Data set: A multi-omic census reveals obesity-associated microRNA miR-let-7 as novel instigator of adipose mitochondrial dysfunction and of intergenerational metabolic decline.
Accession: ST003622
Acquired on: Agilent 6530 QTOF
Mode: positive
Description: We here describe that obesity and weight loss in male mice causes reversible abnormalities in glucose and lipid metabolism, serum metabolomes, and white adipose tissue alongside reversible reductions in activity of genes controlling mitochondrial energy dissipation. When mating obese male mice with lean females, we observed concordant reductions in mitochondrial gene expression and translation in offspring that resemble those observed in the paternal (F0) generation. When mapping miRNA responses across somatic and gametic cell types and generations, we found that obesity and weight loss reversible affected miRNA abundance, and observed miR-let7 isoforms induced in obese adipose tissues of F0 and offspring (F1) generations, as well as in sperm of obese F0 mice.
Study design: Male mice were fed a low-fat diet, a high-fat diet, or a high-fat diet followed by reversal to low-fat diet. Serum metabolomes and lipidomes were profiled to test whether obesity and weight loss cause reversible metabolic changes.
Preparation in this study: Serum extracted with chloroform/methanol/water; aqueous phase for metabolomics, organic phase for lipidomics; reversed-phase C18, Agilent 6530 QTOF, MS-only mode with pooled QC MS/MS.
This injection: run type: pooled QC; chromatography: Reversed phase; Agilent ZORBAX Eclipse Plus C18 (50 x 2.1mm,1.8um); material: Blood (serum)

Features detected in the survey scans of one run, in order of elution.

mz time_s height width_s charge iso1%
144.064 166 9.9e2 6 - -
138.966 166 7.5e2 4 - -
103.039 166 1.2e3 9 - -
257.968 166 9.3e2 8 - -
418.116 166 7.8e2 3 - -
179.991 166 3.6e3 64 - -
351.178 166 7.0e2 5 - -
123.057 166 6.9e2 3 - -
98.984 167 1.9e3 18 - -
195.994 167 1.4e3 52 - -
194.118 167 9.5e2 13 - -
230.100 167 9.9e2 2 - -
146.070 167 7.4e2 3 - -
128.067 167 6.9e2 4 - -
154.968 168 1.4e3 33 - -
121.140 168 4.0e3 10 - -
172.959 169 1.5e3 2 - -
207.985 169 1.2e3 8 - -
113.963 169 7.7e2 11 - -
143.958 169 7.4e2 9 - -
184.987 170 9.7e2 7 - -
178.118 170 1.3e3 7 - -
156.044 171 1.2e3 5 - -
139.964 171 1.3e3 43 - -
180.989 171 8.2e2 5 - -
140.962 171 8.2e2 8 - -
138.962 171 8.0e2 5 - -
128.069 171 7.6e2 5 - -
159.971 171 7.0e2 2 - -
146.073 171 9.2e2 4 - -
203.054 172 9.9e2 9 - -
257.969 172 8.1e2 4 - -
171.991 172 7.4e2 5 - -
130.967 172 7.3e2 5 - -
149.986 173 8.2e2 21 - -
194.120 173 9.7e2 6 - -
61.039 173 7.7e2 10 - -
124.086 173 1.2e3 11 - -
127.037 173 8.9e2 10 - -
184.984 174 8.2e2 2 - -
115.040 174 3.0e3 4 - -
249.119 174 1.1e3 3 - -
203.011 174 1.0e3 4 - -
223.104 174 7.7e2 3 - -
227.996 174 2.3e3 4 - -
87.045 174 1.7e3 4 - -
144.062 174 7.6e2 5 - -
203.048 175 9.5e2 3 - -
130.043 175 8.8e2 2 - -
178.122 175 1.3e3 3 - -
151.095 175 8.1e2 4 - -
201.074 175 2.9e3 3 - -
146.077 175 8.7e2 4 - -
90.008 176 8.6e2 6 - -
99.044 176 1.3e3 5 - -
101.078 176 1.2e3 13 - -
124.088 176 1.1e3 2 - -
194.115 177 9.3e2 3 - -
186.075 177 1.1e3 10 - -
203.051 177 9.7e2 4 - -
156.045 177 1.6e3 4 - -
193.929 178 7.3e2 17 - -
182.085 178 7.1e2 5 - -
101.075 178 1.2e3 3 - -
128.069 178 7.4e2 10 - -
197.995 178 6.7e2 3 - -
159.001 178 1.1e3 3 - -
159.968 178 8.2e2 7 - -
113.964 179 7.1e2 6 - -
924.013 179 1.5e3 43 - -
207.985 179 1.0e3 10 - -
263.079 179 6.8e2 6 - -
103.039 179 8.3e2 8 - -
217.153 180 1.1e3 3 - -
140.961 180 8.5e2 5 - -
307.067 180 1.8e3 2 - -
102.124 180 7.7e2 2 - -
124.087 180 1.3e3 16 - -
156.047 181 1.4e3 3 - -
180.990 181 1.0e3 18 - -
146.071 181 1.0e3 10 - -
109.078 181 9.4e2 5 - -
161.020 181 6.8e2 5 - -
307.065 181 2.0e3 2 - -
286.084 181 1.4e3 5 - -
146.074 181 1.1e3 10 - -
101.079 182 1.0e3 4 - -
257.969 182 9.9e2 3 - -
228.046 182 8.6e2 2 - -
348.163 182 8.1e2 4 - -
136.050 182 1.9e3 24 - -
172.957 182 1.5e3 28 - -
224.127 182 1.2e3 21 - -
253.027 183 1.2e3 5 - -
212.000 183 1.0e3 5 - -
127.038 183 7.8e2 16 - -
97.969 183 3.1e3 82 - -
203.052 183 1.1e3 14 - -
159.970 183 9.5e2 3 - -
186.077 183 7.5e2 4 - -
